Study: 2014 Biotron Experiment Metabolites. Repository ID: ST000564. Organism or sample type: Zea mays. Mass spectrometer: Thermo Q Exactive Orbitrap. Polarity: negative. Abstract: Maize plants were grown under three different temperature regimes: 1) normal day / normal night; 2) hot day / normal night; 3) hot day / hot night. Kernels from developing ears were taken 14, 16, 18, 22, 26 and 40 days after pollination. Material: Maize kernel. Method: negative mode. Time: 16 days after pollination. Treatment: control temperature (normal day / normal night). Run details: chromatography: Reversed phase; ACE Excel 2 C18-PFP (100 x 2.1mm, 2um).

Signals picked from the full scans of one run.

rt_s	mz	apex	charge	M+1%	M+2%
299	184.9701	2.8e4	-	-	-
299	228.9410	2.5e4	-	-	-
299	318.8700	2.3e4	-	-	-
301	146.9465	8.7e4	-	-	-
301	89.0096	3.4e4	-	-	-
302	92.0066	1.6e5	-	-	-
302	117.0556	5.5e4	-	-	-
303	312.9433	2.6e5	-	-	-
303	316.9061	2.5e4	-	-	-
304	268.9529	9.9e4	-	-	-
304	290.9339	8.5e4	-	-	-
304	128.9808	7.2e4	-	-	-
304	262.8924	2.8e4	-	-	-
305	199.9362	9.9e4	-	-	-
305	174.9343	5.2e4	-	-	-
305	142.9463	3.3e4	-	-	-
305	140.9806	2.7e4	-	-	-
305	324.8865	3.8e4	-	-	-
305	118.9514	2.2e4	-	-	-
308	84.9903	1.7e5	-	-	-
308	178.9837	4.1e4	-	-	-
310	188.9137	1.5e5	-	-	-
310	78.9580	5.0e4	-	-	-
310	330.9234	3.0e4	-	-	-
310	332.8955	2.5e4	-	-	-
311	228.9605	1.3e5	1	5	-
311	222.9190	5.7e4	-	-	-
311	116.9473	2.3e4	-	-	-
311	92.0066	1.7e5	-	-	-
311	284.9169	6.2e4	-	-	-
313	204.0870	3.8e4	-	-	-
313	254.8838	3.0e4	-	-	-
314	218.9456	2.4e5	-	-	-
314	424.9201	7.1e4	-	-	-
314	144.9228	5.2e4	-	-	-
314	340.9363	2.3e4	-	-	-
314	246.9444	2.3e5	-	-	-
314	314.9329	9.6e4	-	-	-
314	78.9580	5.0e4	-	-	-
314	344.0398	2.5e4	-	-	-
315	89.0099	3.5e4	-	-	-
315	320.9246	2.6e4	-	-	-
316	352.9049	3.1e4	-	-	-
317	90.9803	2.3e4	-	-	-
317	99.0083	9.8e4	-	-	-
317	88.9831	6.6e4	-	-	-
317	222.9468	3.3e4	-	-	-
319	232.9024	8.1e4	-	-	-
319	186.9650	7.3e4	-	-	-
319	194.9251	4.0e4	-	-	-
319	313.9459	2.7e4	-	-	-
320	196.9202	1.7e5	-	-	-
320	306.9250	1.6e5	1	9	-
320	148.9436	3.6e4	-	-	-
320	322.8968	3.3e4	-	-	-
320	78.9580	5.0e4	-	-	-
322	224.9622	1.8e5	-	-	-
323	146.9609	2.1e5	-	-	-
323	89.9908	2.1e5	-	-	-
323	92.0066	1.7e5	-	-	-
323	223.0637	1.1e5	-	-	-
323	99.0083	9.5e4	-	-	-
323	236.9157	2.9e4	-	-	-
323	291.0516	2.9e4	-	-	-
324	89.0238	2.0e5	-	-	-
324	90.9920	1.0e5	-	-	-
324	157.9784	4.5e4	-	-	-
325	201.9687	8.1e4	-	-	-
326	170.9215	8.0e4	-	-	-
326	88.9830	5.6e4	-	-	-
326	134.9939	4.1e4	-	-	-
326	276.9343	3.3e4	-	-	-
327	89.9908	2.1e5	-	-	-
327	208.9165	3.5e4	-	-	-
327	88.9656	3.3e4	-	-	-
328	250.0575	3.8e4	-	-	-
329	208.9465	9.4e4	-	-	-
329	152.9582	1.1e5	-	-	-
330	78.9580	5.0e4	-	-	-
330	89.0099	3.3e4	-	-	-
331	382.9177	2.9e4	-	-	-
332	256.9553	2.5e4	-	-	-
335	174.9347	5.1e4	-	-	-
340	89.0238	1.9e5	-	-	-
342	78.9580	4.4e4	-	-	-
344	99.0083	8.7e4	-	-	-
344	222.0403	2.7e4	-	-	-
345	89.9908	1.8e5	-	-	-
347	78.9580	5.4e4	-	-	-
347	332.9166	2.3e4	-	-	-
349	112.9549	2.9e4	-	-	-
353	78.9580	4.9e4	-	-	-
353	118.0143	4.4e4	-	-	-
353	243.0503	2.4e4	-	-	-
354	174.9350	5.1e4	-	-	-
355	302.0666	1.5e5	1	14	33
355	90.9803	2.3e4	-	-	-
356	89.0238	2.0e5	-	-	-
356	380.0833	1.1e5	1	17	-
356	266.0895	7.5e4	-	-	-
356	99.0083	9.0e4	-	-	-
357	91.0260	2.5e4	-	-	-
359	245.1138	4.4e4	-	-	-
359	91.0933	2.7e4	-	-	-
359	112.8593	2.7e4	-	-	-
359	567.9138	4.3e4	1	23	-
360	234.3697	2.5e4	-	-	-
360	579.0237	2.3e4	-	-	-
361	93.0075	8.3e4	-	-	-
362	89.9908	1.3e5	-	-	-
362	88.0037	1.4e5	-	-	-
362	103.0035	4.3e4	-	-	-
362	85.0037	3.4e4	-	-	-
365	117.0554	3.1e5	1	6	-
366	185.0429	6.7e4	-	-	-
366	313.0693	2.3e4	-	-	-
367	323.0975	1.5e5	1	16	-
367	345.0803	1.4e5	1	17	-
367	413.0665	4.2e4	-	-	-
368	380.5436	2.4e4	-	-	-
368	84.9903	1.2e5	-	-	-
368	72.9925	9.9e4	-	-	-
369	98.0243	9.4e4	-	-	-
369	78.9580	5.5e4	-	-	-
369	112.9534	3.1e4	-	-	-
370	92.0066	1.8e5	-	-	-
370	309.1194	3.6e4	-	-	-
371	130.0143	7.2e4	-	-	-
371	173.0822	4.8e4	-	-	-
371	132.0301	3.0e4	-	-	-
371	521.9814	2.4e4	-	-	-
373	341.0900	5.1e4	-	-	-
374	131.0348	1.7e5	-	-	-
374	264.8815	2.4e4	-	-	-
375	267.0724	3.5e4	-	-	-
375	199.0216	2.3e4	-	-	-
375	398.7952	2.3e4	-	-	-
376	88.0037	1.3e5	-	-	-
376	371.5382	7.4e4	2	35	-
377	744.0843	3.5e4	-	-	-
377	199.9814	2.7e4	-	-	-
379	664.1193	2.3e5	1	29	9
379	686.0996	6.1e4	1	30	-
379	186.0771	3.3e4	-	-	-
380	83.0245	1.5e5	-	-	-
380	88.0037	1.3e5	-	-	-
380	277.0852	8.1e4	-	-	-
380	84.0086	6.1e4	-	-	-
380	299.0688	4.1e4	-	-	-
380	218.1032	3.6e4	-	-	-
380	377.9897	3.7e4	-	-	-
380	436.0215	3.1e4	-	-	-
380	497.9933	2.4e4	-	-	-
380	94.9946	2.3e4	-	-	-
381	164.0714	2.7e5	1	10	-
381	300.0463	1.4e5	1	14	-
381	294.0294	1.2e5	1	12	-
381	310.0024	1.0e5	1	15	-
381	182.0453	8.4e4	-	-	-
381	362.0167	6.0e4	-	-	-
381	137.0358	4.9e4	-	-	-
381	368.0329	4.7e4	-	-	-
381	430.0045	4.5e4	-	-	-
381	385.9966	3.1e4	-	-	-
382	328.0900	2.0e5	-	-	-
382	88.0036	1.4e5	-	-	-
382	318.0614	7.1e4	-	-	-
382	318.0102	6.5e4	1	24	-
382	412.0416	5.8e4	-	-	-
382	197.9634	4.4e4	-	-	-
382	380.0604	3.9e4	-	-	-
382	329.0890	3.6e4	-	-	-
382	480.0277	3.3e4	-	-	-
382	139.0150	3.1e4	-	-	-
382	126.0197	2.8e4	-	-	-
382	394.0600	2.6e4	-	-	-
382	509.1125	2.4e4	-	-	-
382	455.1014	2.4e4	-	-	-
382	292.0096	2.4e4	-	-	-
382	150.0411	2.3e4	-	-	-
383	418.0600	1.7e5	1	16	-
383	441.1262	7.7e4	-	-	-
383	372.0793	5.3e4	-	-	-
383	486.0452	5.0e4	-	-	-
383	155.9917	4.3e4	-	-	-
383	340.0432	3.8e4	-	-	-
383	138.0561	3.0e4	-	-	-
383	102.0194	2.7e4	-	-	-
383	123.0200	2.6e4	-	-	-
383	362.0500	2.5e4	-	-	-
383	98.0243	9.4e4	-	-	-
384	78.9580	5.6e4	-	-	-
385	92.0066	1.9e5	-	-	-
386	88.0037	1.3e5	-	-	-
386	347.0985	8.3e4	-	-	-
387	129.9756	9.9e4	-	-	-
387	277.0936	2.4e4	-	-	-
388	187.0611	2.4e4	-	-	-
391	485.1517	4.1e4	-	-	-
392	266.0892	3.7e4	-	-	-
393	110.0247	5.8e4	-	-	-
393	422.0858	3.6e4	-	-	-
393	300.9322	3.2e4	-	-	-
393	217.0648	3.4e4	-	-	-
393	112.9538	3.4e4	-	-	-
393	90.9802	2.4e4	-	-	-
394	484.0483	1.8e5	1	16	-
394	257.0783	1.5e5	1	11	-
394	303.0824	8.7e4	-	-	-
394	230.5293	8.7e4	-	-	-
394	552.0346	3.4e4	-	-	-
394	175.0611	3.0e4	-	-	-
395	312.0733	2.9e5	1	14	-
395	380.0587	5.3e4	-	-	-
395	538.1259	9.6e4	-	-	-
395	279.1092	8.2e4	-	-	-
396	344.0971	9.9e4	1	16	-
396	560.1115	3.8e4	-	-	-
397	401.1091	4.5e4	-	-	-
397	642.0469	2.5e4	-	-	-
397	211.0220	2.4e4	-	-	-
397	218.0666	2.3e4	-	-	-
398	558.0932	2.5e5	1	26	-
398	580.0747	1.2e5	1	22	-
398	204.9569	8.2e4	-	-	-
398	200.0564	6.0e4	-	-	-
398	128.9750	5.6e4	-	-	-
398	612.8759	3.6e4	-	-	-
398	648.0608	3.1e4	-	-	-
399	99.0083	7.5e4	-	-	-
399	147.0660	3.3e4	-	-	-
399	435.0511	3.1e4	-	-	-
399	270.9423	2.9e4	-	-	-
399	345.0831	2.5e5	1	16	-
399	299.0764	1.6e5	1	15	-
399	367.0633	8.1e4	1	17	-
399	287.0988	7.0e4	-	-	-
399	137.0243	5.8e4	-	-	-
399	368.0988	3.4e4	-	-	-
399	200.9854	2.8e4	-	-	-
399	355.0875	2.8e4	-	-	-
400	230.9551	1.1e5	-	-	-
400	403.1820	4.8e4	-	-	-
400	272.4415	4.6e4	-	-	-
400	140.0351	3.4e4	-	-	-
401	291.0397	1.5e5	-	-	-
401	219.0406	1.3e5	-	-	-
401	544.8894	1.1e5	-	-	-
401	365.0439	1.0e5	-	-	-
401	359.0267	8.8e4	-	-	-
401	261.0069	5.3e4	-	-	-
401	259.0582	4.9e4	-	-	-
401	283.0671	4.9e4	-	-	-
401	221.0382	4.1e4	-	-	-
401	273.0594	4.1e4	-	-	-
401	245.1247	3.1e4	-	-	-
401	188.9068	2.8e4	-	-	-
401	301.0931	2.8e4	-	-	-
401	287.0273	2.5e4	-	-	-
401	269.0138	2.4e4	-	-	-
401	380.1560	2.4e4	-	-	-
402	246.0592	8.3e4	-	-	-
402	189.8887	7.6e4	-	-	-
402	78.9581	5.2e4	-	-	-
402	141.0306	4.9e4	-	-	-
402	281.0417	4.5e4	-	-	-
402	427.0138	4.3e4	1	43	-
402	433.0317	4.0e4	-	-	-
402	99.0445	3.7e4	-	-	-
402	504.9442	3.1e4	-	-	-
402	340.1359	2.8e4	-	-	-
402	71.0492	2.5e4	-	-	-
402	349.0274	2.4e4	-	-	-
402	251.0515	2.3e4	-	-	-
402	384.0929	2.3e5	1	18	-
402	279.1082	1.6e5	1	12	-
402	347.0973	8.2e4	-	-	-
402	452.0811	5.9e4	-	-	-
402	435.1509	4.8e4	-	-	-
402	142.9748	4.6e4	-	-	-
402	114.0559	3.6e4	-	-	-
403	357.0890	5.2e4	-	-	-
403	267.0724	3.7e4	-	-	-
403	360.0288	2.8e4	-	-	-
404	78.9580	4.8e4	-	-	-
404	402.1748	3.5e4	-	-	-
405	354.0780	1.6e5	-	-	-
405	224.0544	1.5e5	-	-	-
405	287.0878	1.5e5	1	14	-
405	482.9596	9.6e4	-	-	-
405	188.9326	7.0e4	-	-	-
405	174.0593	6.5e4	-	-	-
405	241.0823	6.4e4	-	-	-
405	292.0410	6.4e4	-	-	-
405	321.0717	5.0e4	-	-	-
405	355.0763	4.9e4	-	-	-
405	348.0608	4.8e4	-	-	-
405	276.0609	4.3e4	-	-	-
405	422.0655	4.1e4	-	-	-
405	403.1726	3.6e4	-	-	-
405	316.0799	2.6e4	-	-	-
405	242.0471	2.5e4	-	-	-
405	416.0487	2.5e4	-	-	-
405	490.0535	2.4e4	-	-	-
405	369.1395	2.3e4	-	-	-
405	271.9397	1.9e5	-	-	-
405	202.9608	2.8e4	-	-	-
406	306.0949	4.9e4	-	-	-
406	271.4427	3.1e4	-	-	-
407	246.0977	4.7e4	-	-	-
407	294.9141	2.9e4	-	-	-
408	149.0282	4.4e4	-	-	-
408	125.0354	2.7e4	-	-	-
408	113.1097	4.1e4	-	-	-
408	112.8597	3.7e4	-	-	-
408	248.0777	2.9e4	-	-	-
408	91.0930	2.7e4	-	-	-
408	294.0844	2.7e4	-	-	-
408	90.9125	2.6e4	-	-	-
409	430.1116	1.7e5	1	22	-
409	498.1003	4.1e4	-	-	-
409	393.5415	2.8e4	-	-	-
410	152.0355	6.8e4	-	-	-
410	296.0991	4.9e4	-	-	-
410	545.8905	2.2e4	-	-	-
411	111.0089	3.3e5	1	7	-
411	255.0112	1.6e5	1	9	-
411	187.0247	1.3e5	-	-	-
411	225.0874	7.3e4	-	-	-
411	383.0523	6.4e4	2	50	-
411	211.0216	3.9e4	-	-	-
411	276.9940	3.9e4	-	-	-
411	322.9983	3.6e4	-	-	-
411	189.0398	3.4e4	-	-	-
411	344.9802	2.6e4	-	-	-
412	129.0558	2.3e5	1	7	-
413	382.5508	2.2e5	-	-	-
413	112.9535	3.7e4	-	-	-
413	686.1397	3.4e4	-	-	-
413	270.9425	2.9e4	-	-	-
414	197.0433	4.2e4	-	-	-
414	104.9534	1.8e5	-	-	-
414	181.9766	7.3e4	-	-	-
414	131.0712	4.2e4	-	-	-
415	445.0947	6.5e4	-	-	-
415	331.1033	3.8e4	-	-	-
415	367.0801	2.8e4	-	-	-
415	169.0141	2.4e4	-	-	-
416	232.9149	8.8e4	-	-	-
416	530.1513	4.8e4	1	44	-
417	180.8999	1.1e5	-	-	-
417	78.9580	5.2e4	-	-	-
417	368.8879	3.7e4	-	-	-
417	179.0348	3.5e4	-	-	-
417	215.0493	3.1e4	-	-	-
417	120.0123	4.4e4	-	-	-
417	191.9312	4.3e4	-	-	-
417	300.0916	3.1e4	-	-	-
417	83.0357	2.8e4	-	-	-
418	331.0667	1.6e5	1	13	-
418	102.9487	6.5e4	-	-	-
418	272.9420	3.1e4	-	-	-
418	368.0790	2.6e4	-	-	-
419	88.0036	1.1e5	-	-	-
419	157.0118	7.4e4	-	-	-
419	201.9319	3.2e4	-	-	-
419	182.8960	3.1e4	-	-	-
420	233.1024	3.4e4	-	-	-
420	322.9138	5.6e4	-	-	-
420	206.0453	5.4e4	-	-	-
420	374.9064	3.3e4	-	-	-
420	254.9165	2.5e4	-	-	-
421	311.0797	2.1e5	-	-	-
421	176.9604	6.3e4	-	-	-
421	248.9073	5.1e4	-	-	-
421	379.0659	4.3e4	-	-	-
422	226.9272	9.6e4	-	-	-
422	173.0822	7.7e4	-	-	-
422	300.9029	5.9e4	-	-	-
423	80.9742	6.9e4	-	-	-
423	113.0173	4.0e4	-	-	-
423	91.0259	2.8e4	-	-	-
423	238.9310	1.2e5	-	-	-
423	394.8890	8.7e4	-	-	-
423	440.8882	4.0e4	-	-	-
423	293.1233	2.5e4	-	-	-
424	309.1090	2.0e5	1	21	-
424	189.0769	1.4e5	1	7	-
424	471.1362	9.1e4	1	19	-
424	260.8732	6.0e4	-	-	-
424	331.0893	4.9e4	-	-	-
424	211.0581	3.5e4	-	-	-
424	539.1215	2.7e4	-	-	-
424	399.0789	2.7e4	-	-	-
425	164.9268	2.4e5	-	-	-
425	254.9266	1.2e5	-	-	-
425	401.1095	4.9e4	-	-	-
425	220.9662	3.1e4	-	-	-
425	182.9772	3.1e4	-	-	-
425	314.0700	2.7e4	-	-	-
